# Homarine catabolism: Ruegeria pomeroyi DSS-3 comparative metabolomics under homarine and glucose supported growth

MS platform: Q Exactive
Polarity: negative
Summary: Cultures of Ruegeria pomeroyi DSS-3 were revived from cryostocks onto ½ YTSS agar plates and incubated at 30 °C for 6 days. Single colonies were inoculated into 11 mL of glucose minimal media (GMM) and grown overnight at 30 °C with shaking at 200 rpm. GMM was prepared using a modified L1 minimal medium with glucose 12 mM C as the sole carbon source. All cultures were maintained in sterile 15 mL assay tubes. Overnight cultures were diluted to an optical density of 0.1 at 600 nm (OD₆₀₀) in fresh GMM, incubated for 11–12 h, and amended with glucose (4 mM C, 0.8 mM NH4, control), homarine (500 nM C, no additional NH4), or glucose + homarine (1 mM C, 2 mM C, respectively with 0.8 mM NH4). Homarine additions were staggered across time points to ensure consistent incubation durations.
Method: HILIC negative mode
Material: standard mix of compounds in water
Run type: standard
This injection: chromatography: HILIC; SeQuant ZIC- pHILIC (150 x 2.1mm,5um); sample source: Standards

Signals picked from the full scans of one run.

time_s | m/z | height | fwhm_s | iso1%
629 | 363.0231 | 4.2e4 | 8 | -
630 | 116.9274 | 1.9e5 | 69 | -
630 | 217.0480 | 1.4e5 | 13 | -
631 | 244.0672 | 2.3e5 | 13 | -
631 | 371.1365 | 1.1e5 | 8 | -
631 | 262.9956 | 3.7e4 | 8 | -
632 | 223.0275 | 9.7e4 | 15 | -
632 | 95.9749 | 8.5e4 | 38 | -
632 | 80.0106 | 8.4e4 | 51 | -
632 | 228.0888 | 7.2e4 | 11 | -
632 | 243.0459 | 6.8e4 | 11 | -
632 | 218.1042 | 5.7e4 | 6 | -
632 | 188.0931 | 5.2e4 | 7 | -
632 | 200.0572 | 4.5e4 | 12 | -
632 | 241.0841 | 4.4e4 | 20 | -
632 | 169.0511 | 4.3e4 | 6 | -
633 | 203.0531 | 1.6e5 | 13 | -
633 | 221.0513 | 9.4e4 | 12 | -
633 | 243.0334 | 7.2e4 | 12 | -
633 | 282.9947 | 4.8e4 | 11 | -
633 | 301.0052 | 4.5e4 | 9 | -
633 | 126.0297 | 3.9e4 | 12 | -
634 | 219.0450 | 6.0e4 | 14 | -
634 | 473.2827 | 4.7e4 | 31 | -
636 | 122.0348 | 2.0e5 | 6 | -
636 | 189.0773 | 1.4e5 | 21 | -
636 | 90.0085 | 1.2e5 | 7 | -
636 | 216.0885 | 1.1e5 | 7 | -
636 | 146.0350 | 8.3e4 | 12 | -
636 | 203.0931 | 8.1e4 | 9 | -
636 | 156.0558 | 6.7e4 | 21 | -
636 | 162.0776 | 6.3e4 | 19 | -
636 | 76.9868 | 5.7e4 | 14 | -
636 | 226.8265 | 4.9e4 | 53 | -
636 | 110.0236 | 4.1e4 | 36 | -
636 | 120.0192 | 3.7e4 | 5 | -
637 | 214.0810 | 1.4e5 | 41 | -
637 | 173.0823 | 1.2e5 | 21 | -
637 | 119.0603 | 7.5e4 | 6 | -
637 | 108.0385 | 7.0e4 | 8 | -
637 | 377.1300 | 5.8e4 | 9 | -
637 | 103.9977 | 5.1e4 | 44 | -
637 | 281.2485 | 4.0e4 | 7 | -
637 | 292.1920 | 3.9e4 | 14 | -
638 | 87.0188 | 4.5e4 | 17 | -
638 | 257.0129 | 3.7e4 | 18 | -
639 | 61.0269 | 4.9e4 | 35 | -
639 | 144.9745 | 3.8e4 | 13 | -
642 | 129.0182 | 5.3e4 | 19 | -
642 | 217.0325 | 1.0e5 | 24 | -
642 | 284.0752 | 5.3e4 | 26 | -
642 | 112.0141 | 5.0e4 | 11 | -
643 | 66.0085 | 3.5e5 | 5 | -
643 | 110.0348 | 3.3e5 | 5 | -
643 | 186.0778 | 3.3e5 | 4 | -
643 | 175.0617 | 3.1e5 | 4 | -
643 | 162.0664 | 3.0e5 | 4 | -
643 | 147.0667 | 3.0e5 | 4 | -
643 | 111.0552 | 2.7e5 | 5 | -
643 | 124.0505 | 2.7e5 | 4 | -
643 | 95.0239 | 2.6e5 | 4 | -
643 | 108.0191 | 2.6e5 | 4 | -
643 | 138.0663 | 2.4e5 | 6 | -
643 | 189.0775 | 2.4e5 | 4 | -
643 | 177.0774 | 2.3e5 | 4 | -
643 | 149.0459 | 2.2e5 | 5 | -
643 | 125.0346 | 2.1e5 | 4 | -
643 | 173.0824 | 2.1e5 | 4 | -
643 | 172.0620 | 2.0e5 | 4 | -
643 | 198.0779 | 2.0e5 | 4 | -
643 | 161.0457 | 1.9e5 | 4 | -
643 | 160.0508 | 1.9e5 | 5 | -
643 | 144.0557 | 1.9e5 | 7 | -
643 | 187.0618 | 1.8e5 | 5 | -
643 | 97.0395 | 1.7e5 | 8 | -
643 | 134.0714 | 1.7e5 | 4 | -
643 | 146.0714 | 1.6e5 | 7 | -
643 | 190.0728 | 1.6e5 | 7 | -
643 | 90.0085 | 1.6e5 | 6 | -
643 | 96.0554 | 1.6e5 | 7 | -
643 | 173.0460 | 1.5e5 | 4 | -
643 | 93.0082 | 1.5e5 | 4 | -
643 | 137.0346 | 1.4e5 | 9 | -
643 | 152.0456 | 1.4e5 | 5 | -
643 | 116.0243 | 1.4e5 | 7 | -
643 | 183.0669 | 1.4e5 | 8 | -
643 | 164.0457 | 1.3e5 | 4 | -
643 | 133.0397 | 1.3e5 | 4 | -
643 | 210.0781 | 1.3e5 | 4 | -
643 | 135.0554 | 1.3e5 | 5 | -
643 | 161.0824 | 1.2e5 | 9 | -
643 | 119.0239 | 1.2e5 | 5 | -
643 | 135.0665 | 1.2e5 | 8 | -
643 | 67.0289 | 1.2e5 | 5 | -
643 | 225.0890 | 1.2e5 | 7 | -
643 | 185.0824 | 1.1e5 | 7 | -
643 | 89.0132 | 1.1e5 | 12 | -
643 | 201.0774 | 1.1e5 | 3 | -
643 | 164.0820 | 1.0e5 | 5 | -
643 | 113.0345 | 9.9e4 | 5 | -
643 | 165.0773 | 9.8e4 | 18 | -
643 | 174.0667 | 9.7e4 | 6 | -
643 | 200.0937 | 9.7e4 | 5 | -
643 | 139.0503 | 9.5e4 | 16 | -
643 | 184.0621 | 9.4e4 | 12 | -
643 | 166.0613 | 9.2e4 | 9 | -
643 | 98.0347 | 9.1e4 | 4 | -
643 | 160.0619 | 8.9e4 | 5 | -
643 | 140.0455 | 8.4e4 | 27 | -
643 | 204.0887 | 8.2e4 | 10 | -
643 | 69.0082 | 7.9e4 | 25 | -
643 | 191.0569 | 7.5e4 | 5 | -
643 | 138.0299 | 7.4e4 | 4 | -
643 | 123.0189 | 6.7e4 | 14 | -
643 | 235.0307 | 5.2e4 | 18 | -
643 | 220.0828 | 4.9e4 | 18 | -
643 | 141.0295 | 4.6e4 | 7 | -
643 | 84.0272 | 4.3e4 | 6 | -
644 | 148.9609 | 4.1e4 | 18 | -
645 | 122.9664 | 7.2e4 | 26 | -
645 | 172.9760 | 4.4e4 | 24 | -
646 | 194.9393 | 7.1e4 | 42 | -
646 | 246.9297 | 7.1e4 | 13 | -
646 | 162.9592 | 6.9e4 | 20 | -
646 | 155.9460 | 5.0e4 | 62 | -
647 | 165.0184 | 2.4e5 | 62 | -
647 | 77.9684 | 6.3e4 | 29 | -
647 | 156.9957 | 3.7e4 | 7 | -
647 | 228.9316 | 3.7e4 | 10 | -
648 | 180.9574 | 1.3e5 | 33 | -
648 | 310.9021 | 5.0e4 | 19 | -
649 | 293.0450 | 1.3e5 | 16 | -
649 | 188.9388 | 4.0e4 | 6 | -
650 | 61.0168 | 1.3e5 | 10 | -
650 | 166.9565 | 4.1e4 | 18 | -
652 | 115.0057 | 6.3e4 | 42 | -
652 | 89.0133 | 4.7e4 | 12 | -
654 | 61.0074 | 3.9e4 | 16 | -
656 | 61.0360 | 9.4e4 | 20 | -
656 | 191.0932 | 8.2e4 | 9 | -
656 | 167.0568 | 6.4e4 | 18 | -
656 | 128.0091 | 4.6e4 | 36 | -
656 | 177.0407 | 4.2e4 | 12 | -
657 | 193.9973 | 1.1e5 | 12 | -
657 | 215.9919 | 7.0e4 | 14 | -
659 | 327.9832 | 1.6e5 | 18 | -
659 | 175.9991 | 1.2e5 | 14 | -
659 | 331.0252 | 7.7e4 | 11 | -
659 | 309.0432 | 5.6e4 | 14 | -
660 | 233.9902 | 9.6e4 | 11 | -
660 | 155.0167 | 7.3e4 | 17 | -
661 | 61.0138 | 5.0e4 | 9 | -
662 | 84.9895 | 3.9e4 | 11 | -
663 | 82.0286 | 3.4e5 | 6 | -
663 | 66.0085 | 1.8e5 | 11 | -
663 | 175.0617 | 1.5e5 | 4 | -
663 | 79.9561 | 7.7e4 | 15 | -
663 | 84.0191 | 6.7e4 | 4 | -
663 | 134.0461 | 6.4e4 | 27 | -
663 | 160.0620 | 6.2e4 | 7 | -
663 | 98.0348 | 4.6e4 | 16 | -
663 | 126.0298 | 3.9e4 | 17 | -
664 | 112.0141 | 4.6e4 | 15 | -
665 | 232.9243 | 1.2e5 | 58 | -
666 | 166.0613 | 7.8e4 | 12 | -
666 | 170.9961 | 4.8e4 | 13 | -
667 | 131.0353 | 3.6e5 | 8 | -
667 | 118.0399 | 3.3e5 | 9 | -
667 | 122.0348 | 2.3e5 | 14 | -
667 | 144.0557 | 2.2e5 | 4 | -
667 | 177.0774 | 1.7e5 | 4 | -
667 | 202.0727 | 1.6e5 | 5 | -
667 | 116.0242 | 1.3e5 | 4 | -
667 | 210.0781 | 1.2e5 | 8 | -
667 | 61.0169 | 1.1e5 | 6 | -
667 | 225.0891 | 9.5e4 | 9 | -
667 | 150.0299 | 7.3e4 | 7 | -
667 | 174.0665 | 7.0e4 | 5 | -
667 | 191.0567 | 6.6e4 | 11 | -
667 | 201.0774 | 6.6e4 | 34 | -
667 | 228.0885 | 6.6e4 | 13 | -
667 | 156.0558 | 6.4e4 | 7 | -
667 | 205.0725 | 5.1e4 | 7 | -
667 | 386.0357 | 4.7e4 | 7 | -
667 | 120.0192 | 4.7e4 | 12 | -
668 | 368.0377 | 6.4e4 | 22 | -
668 | 165.0401 | 4.9e4 | 6 | -
669 | 96.9836 | 8.3e4 | 122 | -
669 | 172.9760 | 4.4e4 | 11 | -
670 | 168.0269 | 8.0e4 | 21 | -
670 | 96.9589 | 5.9e4 | 22 | -
670 | 227.2013 | 5.5e4 | 39 | -
670 | 95.9749 | 5.2e4 | 16 | -
670 | 82.0479 | 4.1e4 | 48 | -
670 | 176.0819 | 3.9e4 | 8 | -
671 | 61.0011 | 2.2e5 | 7 | -
672 | 144.9745 | 4.5e4 | 18 | -
673 | 147.0482 | 8.9e4 | 10 | -
673 | 541.0569 | 6.1e4 | 22 | -
673 | 221.1543 | 5.0e4 | 4 | -
